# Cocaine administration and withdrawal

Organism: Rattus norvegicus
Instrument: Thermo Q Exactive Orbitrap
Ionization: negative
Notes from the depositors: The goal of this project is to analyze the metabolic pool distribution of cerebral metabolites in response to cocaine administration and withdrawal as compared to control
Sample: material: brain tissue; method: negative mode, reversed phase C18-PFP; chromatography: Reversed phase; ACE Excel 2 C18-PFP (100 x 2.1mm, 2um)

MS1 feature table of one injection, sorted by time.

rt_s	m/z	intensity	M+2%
376	612.8	1.3e4	-
376	356.2	9.6e3	-
376	389.8	8.4e3	-
376	286.8	7.6e3	-
376	590.5	7.5e3	-
376	454.1	5.9e3	-
376	520.8	5.8e3	-
376	265.0	5.6e3	-
376	568.2	5.5e3	-
376	242.9	5.4e3	-
377	144.9	2.3e4	7
377	228.9	1.6e4	-
377	370.8	1.2e4	-
377	189.0	7.7e3	-
377	436.9	7.5e3	-
377	264.6	6.3e3	-
378	378.8	8.5e3	-
380	266.9	6.8e3	-
381	350.7	6.0e3	-
385	95.0	9.9e3	-
